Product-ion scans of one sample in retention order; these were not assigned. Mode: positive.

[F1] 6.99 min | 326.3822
peak 326.3788 100
peak 226.9078 72
peak 221.9232 46
peak 268.2674 45
peak 262.9201 44
peak 270.0632 43
peak 125.0042 40
peak 187.2212 39
peak 271.7896 39
peak 280.9206 38

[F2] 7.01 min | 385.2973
peak 385.2945 100
peak 299.8970 33
peak 142.9484 26
peak 329.8968 26
peak 248.9465 25
peak 298.9775 24
peak 320.0097 24
peak 260.9254 23
peak 159.0366 22
peak 271.1272 22

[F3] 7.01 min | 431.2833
peak 431.2808 100
peak 429.3227 60
peak 312.9143 51
peak 311.2947 44
peak 372.8683 30
peak 304.1928 28
peak 330.9255 27
peak 184.0730 23
peak 158.9653 22
peak 312.2988 21

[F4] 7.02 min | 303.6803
peak 269.9160 100
peak 228.9120 73
peak 232.9282 65
peak 240.1300 65
peak 234.8975 64
peak 280.9072 64
peak 174.9043 63
peak 212.2356 63
peak 235.1019 61
peak 240.9061 60

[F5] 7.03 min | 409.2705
peak 409.2738 100
peak 370.8853 51
peak 184.0740 41
peak 361.0199 37
peak 234.0777 33
peak 170.9629 33
peak 336.8736 33
peak 318.8501 31
peak 221.1205 30
peak 297.2285 30

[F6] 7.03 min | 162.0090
peak 142.9864 100
peak 134.9435 52
peak 135.1071 51
peak 136.9544 49
peak 154.9620 47
peak 124.9730 46
peak 127.9429 45
peak 146.0849 44
peak 116.9412 40
peak 119.0641 39

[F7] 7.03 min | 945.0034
peak 428.7426 100
peak 846.6959 100
peak 945.0114 100
peak 779.2242 90
peak 235.1324 87
peak 427.8200 82
peak 104.1042 77
peak 265.1245 77
peak 834.6762 77
peak 877.7901 69

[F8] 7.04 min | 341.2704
peak 240.2707 100
peak 298.2633 74
peak 109.0992 45
peak 300.9112 41
peak 123.1181 29
peak 269.9204 28
peak 252.2703 27
peak 252.9472 26
peak 256.9128 26
peak 116.0543 25

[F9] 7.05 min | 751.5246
peak 751.5241 100
peak 184.0752 40
peak 577.7509 12
peak 622.7625 11
peak 662.4622 10
peak 363.2789 10
peak 494.7957 9
peak 532.3775 9
peak 132.9043 9
peak 316.9517 9

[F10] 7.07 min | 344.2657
peak 240.2710 100
peak 298.2614 39
peak 116.0548 29
peak 281.2312 24
peak 123.1222 22
peak 240.0344 20
peak 113.0441 20
peak 292.3661 19
peak 109.1017 18
peak 309.8980 18

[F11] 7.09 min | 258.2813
peak 236.9501 100
peak 198.9248 87
peak 216.9272 62
peak 252.9559 57
peak 234.9442 55
peak 200.9269 52
peak 254.9548 50
peak 187.1613 39
peak 190.1161 39
peak 176.9421 35

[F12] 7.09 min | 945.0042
peak 795.5418 100
peak 233.1348 84
peak 788.1439 75
peak 945.0009 69
peak 653.3198 68
peak 800.6807 67
peak 267.2709 65
peak 744.6829 61
peak 751.1652 59
peak 790.7049 59

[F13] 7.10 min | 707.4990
peak 184.0749 100
peak 707.4918 45
peak 494.8355 24
peak 185.0803 22
peak 561.2614 19
peak 506.1891 18
peak 650.7280 17
peak 460.8638 17
peak 584.7606 15
peak 460.8296 15

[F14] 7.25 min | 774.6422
peak 184.0767 100
peak 774.6534 22
peak 185.0826 21
peak 644.8675 16
peak 686.1668 15
peak 124.9997 14
peak 603.5416 14
peak 350.9084 13
peak 626.7969 13
peak 591.5615 13

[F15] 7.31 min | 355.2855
peak 194.9069 100
peak 294.8990 77
peak 248.8931 52
peak 265.2672 51
peak 294.1417 51
peak 324.3643 48
peak 355.2906 47
peak 276.9038 46
peak 213.9234 45
peak 135.1206 42

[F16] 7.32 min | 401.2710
peak 399.3084 100
peak 399.2794 43
peak 248.0649 32
peak 360.3623 31
peak 339.9232 30
peak 337.8935 29
peak 124.0847 28
peak 299.2116 28
peak 341.8781 28
peak 358.8791 26

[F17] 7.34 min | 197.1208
peak 156.9621 100
peak 174.9744 78
peak 138.9535 72
peak 176.9882 58
peak 178.9359 32
peak 194.9903 31
peak 140.9566 29
peak 131.0045 28
peak 168.9703 28
peak 139.9495 27

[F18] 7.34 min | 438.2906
peak 438.2876 100
peak 319.2021 30
peak 392.8867 29
peak 333.8777 27
peak 252.1565 26
peak 381.2658 25
peak 302.8946 24
peak 325.0959 24
peak 382.8452 23
peak 360.9027 23

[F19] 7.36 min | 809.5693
peak 184.0747 100
peak 809.5692 81
peak 131.0865 26
peak 751.5401 25
peak 427.0341 21
peak 746.4926 21
peak 806.5789 21
peak 206.0478 19
peak 635.7273 19
peak 717.7385 17

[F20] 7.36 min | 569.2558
peak 569.2605 100
peak 292.6895 10
peak 395.4788 9
peak 304.2657 9
peak 152.9568 9
peak 454.8270 8
peak 468.9956 8
peak 517.7574 8
peak 426.8532 8
peak 181.0854 7

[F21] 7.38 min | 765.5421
peak 765.5428 100
peak 184.0749 64
peak 627.5443 33
peak 593.8097 19
peak 701.4369 16
peak 522.7780 16
peak 133.1040 15
peak 339.2998 15
peak 175.1097 15
peak 577.5261 12

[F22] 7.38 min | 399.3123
peak 399.3120 100
peak 127.9609 17
peak 295.2020 16
peak 310.8272 15
peak 299.2013 15
peak 301.2047 14
peak 235.8823 14
peak 194.9792 13
peak 380.1513 13
peak 339.3841 12

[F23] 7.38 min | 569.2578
peak 569.2574 100
peak 167.0690 22
peak 452.8539 21
peak 140.1473 20
peak 179.0450 20
peak 548.4030 20
peak 264.0530 19
peak 449.9912 19
peak 207.0689 18
peak 397.8878 18

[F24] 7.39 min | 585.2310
peak 104.1081 100
peak 585.2291 96
peak 525.3313 60
peak 512.1979 53
peak 341.1793 47
peak 391.3222 46
peak 525.1332 45
peak 184.0757 45
peak 583.3926 39
peak 313.2107 37

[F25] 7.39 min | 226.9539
peak 101.9481 100
peak 101.9629 73
peak 144.0036 72
peak 197.1053 64
peak 192.0253 58
peak 146.9208 53
peak 163.9429 53
peak 167.9809 53
peak 127.0081 52
peak 134.9402 51

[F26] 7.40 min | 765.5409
peak 765.5429 100
peak 184.0731 62
peak 678.7685 35
peak 341.3153 31
peak 559.7913 31
peak 417.1802 31
peak 664.7590 31
peak 413.2910 29
peak 632.7602 28
peak 387.2855 27

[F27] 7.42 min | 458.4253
peak 174.1458 100
peak 325.3198 52
peak 321.8815 45
peak 222.0270 42
peak 267.1212 42
peak 458.4247 40
peak 350.8748 38
peak 116.1120 38
peak 205.2031 38
peak 305.8264 36

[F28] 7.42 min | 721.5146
peak 721.5138 100
peak 184.0736 48
peak 645.7876 8
peak 591.7407 7
peak 609.7756 7
peak 647.9135 7
peak 681.9194 7
peak 491.8297 7
peak 649.1096 6
peak 185.0823 6

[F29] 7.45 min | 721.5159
peak 184.0727 100
peak 721.5215 95
peak 268.9720 22
peak 287.1255 17
peak 588.7236 17
peak 596.2905 15
peak 629.7450 15
peak 565.4561 14
peak 241.0839 14
peak 636.7614 14

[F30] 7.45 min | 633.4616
peak 633.4622 100
peak 631.3442 11
peak 577.0718 9
peak 526.8174 7
peak 477.7987 6
peak 462.2534 6
peak 491.3620 6
peak 526.7626 6
peak 507.1164 6
peak 511.1984 6

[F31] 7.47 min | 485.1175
peak 485.1140 100
peak 294.9034 85
peak 434.8175 65
peak 279.8642 60
peak 438.8315 59
peak 331.2066 58
peak 362.8070 56
peak 104.1063 54
peak 371.2751 54
peak 123.0427 49

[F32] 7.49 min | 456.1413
peak 399.0867 100
peak 401.0881 55
peak 338.8600 52
peak 180.9488 50
peak 347.0530 48
peak 317.0403 47
peak 321.2131 45
peak 104.1103 45
peak 184.0811 45
peak 292.9074 45

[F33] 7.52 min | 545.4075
peak 545.4070 100
peak 143.0507 7
peak 215.0865 6
peak 435.8598 6
peak 413.2708 5
peak 448.8943 5
peak 460.0140 5
peak 335.2683 5
peak 414.8948 5
peak 337.8935 5

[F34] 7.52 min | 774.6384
peak 184.0741 100
peak 185.0801 16
peak 392.2930 10
peak 674.2133 10
peak 385.2839 10
peak 674.6837 10
peak 430.9088 8
peak 676.7219 8
peak 486.8637 8
peak 689.1833 8

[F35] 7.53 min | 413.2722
peak 295.1985 100
peak 331.2163 90
peak 368.8835 78
peak 337.1988 74
peak 301.1469 72
peak 260.9125 70
peak 313.2071 69
peak 296.2172 63
peak 272.1572 62
peak 163.0751 59

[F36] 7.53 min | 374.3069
peak 258.8848 100
peak 294.9014 95
peak 229.9429 66
peak 260.0613 64
peak 232.0664 63
peak 312.9254 63
peak 337.8899 57
peak 188.0882 52
peak 276.8861 52
peak 234.9311 50

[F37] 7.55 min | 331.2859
peak 95.0845 100
peak 91.0556 60
peak 158.9287 60
peak 269.9193 59
peak 236.9640 55
peak 140.9211 50
peak 172.9437 50
peak 237.9300 50
peak 275.9129 48
peak 294.2817 47

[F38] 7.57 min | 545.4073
peak 545.4046 100
peak 255.1582 10
peak 279.2286 9
peak 436.4874 8
peak 309.8981 7
peak 428.8745 7
peak 489.4008 7
peak 272.1013 7
peak 321.8994 7
peak 376.9761 7

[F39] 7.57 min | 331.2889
peak 109.1054 100
peak 123.1178 54
peak 212.9175 54
peak 242.9105 54
peak 216.8648 52
peak 257.9218 52
peak 302.9134 49
peak 313.9118 49
peak 322.8964 45
peak 240.2785 44

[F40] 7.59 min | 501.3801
peak 501.3812 100
peak 426.8349 4
peak 363.2355 4
peak 457.3373 4
peak 216.9850 4
peak 289.1693 4
peak 482.9895 3
peak 420.0019 3
peak 439.7950 3
peak 203.0251 3

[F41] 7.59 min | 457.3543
peak 457.3549 100
peak 368.8708 6
peak 255.9631 6
peak 207.1090 5
peak 394.8300 5
peak 234.9067 5
peak 106.9521 5
peak 336.8632 5
peak 270.2333 4
peak 373.1681 4

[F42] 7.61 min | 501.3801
peak 501.3827 100
peak 279.9707 17
peak 322.8764 14
peak 172.0550 13
peak 123.0405 12
peak 385.2086 12
peak 438.8648 12
peak 226.1232 11
peak 317.8701 11
peak 169.0970 10

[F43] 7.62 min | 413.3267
peak 413.3319 100
peak 331.2195 63
peak 295.1994 47
peak 313.2078 36
peak 337.2069 14
peak 313.3093 13
peak 319.2056 13
peak 163.0149 12
peak 339.2256 12
peak 139.0281 12

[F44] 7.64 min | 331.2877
peak 123.1178 100
peak 109.1019 70
peak 290.9115 54
peak 95.0839 45
peak 182.9676 35
peak 167.0150 33
peak 238.9442 29
peak 240.2767 28
peak 313.2071 28
peak 259.1731 27

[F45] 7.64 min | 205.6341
peak 131.0015 100
peak 149.0130 65
peak 112.9923 40
peak 98.9779 30
peak 132.9984 17
peak 126.9767 16
peak 119.0034 16
peak 95.0846 13
peak 162.9556 13
peak 174.0657 13

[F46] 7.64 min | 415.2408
peak 331.2189 100
peak 313.2077 94
peak 295.1966 69
peak 413.3259 43
peak 314.2127 26
peak 332.2214 24
peak 137.0212 17
peak 296.1992 14
peak 339.2239 11
peak 335.2225 9

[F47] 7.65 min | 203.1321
peak 131.0029 100
peak 112.9902 36
peak 98.9753 28
peak 159.1194 20
peak 167.0231 18
peak 178.9699 18
peak 174.0893 17
peak 112.9766 17
peak 118.9708 17
peak 95.0874 17

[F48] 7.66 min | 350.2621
peak 331.2181 100
peak 313.2079 91
peak 231.1446 85
peak 112.0277 84
peak 295.1972 75
peak 131.0026 71
peak 223.0515 69
peak 314.2073 32
peak 121.0317 27
peak 212.1429 26

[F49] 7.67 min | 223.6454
peak 131.0035 100
peak 149.0134 59
peak 95.0835 26
peak 143.9988 20
peak 160.0824 20
peak 98.9768 19
peak 158.9763 19
peak 141.9436 17
peak 191.9398 17
peak 112.9926 16

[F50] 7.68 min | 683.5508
peak 353.2695 100
peak 354.2725 52
peak 350.2717 15
peak 355.2804 10
peak 354.3375 8
peak 146.9835 7
peak 563.4465 7
peak 504.8199 7
peak 368.2022 6
peak 135.1322 6

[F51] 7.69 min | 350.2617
peak 231.1476 100
peak 313.2032 66
peak 331.2191 45
peak 285.1224 43
peak 215.1449 39
peak 268.8871 39
peak 327.2669 38
peak 125.0087 37
peak 212.1429 37
peak 320.9043 36

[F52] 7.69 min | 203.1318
peak 174.1261 100
peak 149.0173 86
peak 143.9949 83
peak 127.0059 67
peak 131.0021 56
peak 171.0878 52
peak 158.9738 48
peak 162.0069 46
peak 195.0014 45
peak 105.0751 44

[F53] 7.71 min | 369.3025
peak 281.1802 100
peak 299.1923 88
peak 302.8857 65
peak 301.2289 57
peak 299.9212 55
peak 319.1938 55
peak 218.9536 54
peak 267.9122 51
peak 268.3130 50
peak 367.1970 48

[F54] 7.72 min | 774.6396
peak 184.0754 100
peak 195.0072 22
peak 385.2730 18
peak 164.0117 15
peak 170.0248 15
peak 171.1191 13
peak 510.4041 12
peak 608.2172 12
peak 145.9983 11
peak 487.2151 11

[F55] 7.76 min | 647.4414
peak 343.1981 100
peak 361.2094 22
peak 344.1995 16
peak 345.2014 7
peak 326.1050 6
peak 343.8386 5
peak 551.1468 5
peak 349.2141 5
peak 503.1176 5
peak 123.0803 5

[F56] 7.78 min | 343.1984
peak 343.2024 100
peak 233.1196 38
peak 208.9490 31
peak 272.1145 29
peak 193.0581 28
peak 205.0540 28
peak 170.8979 27
peak 142.9555 27
peak 263.0990 26
peak 264.1048 26

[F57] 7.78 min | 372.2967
peak 268.3011 100
peak 326.2865 35
peak 372.2969 26
peak 327.2885 22
peak 315.3735 20
peak 355.2763 17
peak 311.8912 17
peak 136.9288 16
peak 328.0450 16
peak 327.2165 15

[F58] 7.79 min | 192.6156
peak 135.0165 100
peak 119.0924 70
peak 127.0462 66
peak 110.9771 58
peak 105.0710 57
peak 131.0227 54
peak 151.1384 50
peak 165.9263 47
peak 95.0874 46
peak 107.0571 46

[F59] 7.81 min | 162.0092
peak 134.0971 100
peak 145.0769 80
peak 135.1063 57
peak 148.1109 51
peak 104.9996 38
peak 147.0921 34
peak 121.9458 33
peak 107.0468 33
peak 146.0869 29
peak 110.9802 28

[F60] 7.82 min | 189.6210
peak 149.1217 100
peak 153.9686 44
peak 171.1035 44
peak 149.1509 40
peak 107.0839 36
peak 95.0867 34
peak 167.0510 34
peak 134.0937 33
peak 165.0123 28
peak 150.9892 10

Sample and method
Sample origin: Homo sapiens
Mass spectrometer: maXis
Preparation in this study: Sputum extracted sequentially with ethyl acetate then methanol, dried and redissolved in methanol. Bruker maXis qTOF, water/acetonitrile gradient with 0.1% formic acid, 840 s run, positive ion data-dependent MS/MS.
Extract: ethyl acetate then methanol
Clinical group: cystic fibrosis
Material: sputum
Method: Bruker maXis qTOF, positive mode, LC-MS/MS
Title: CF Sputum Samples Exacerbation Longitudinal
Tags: cystic fibrosis, sputum
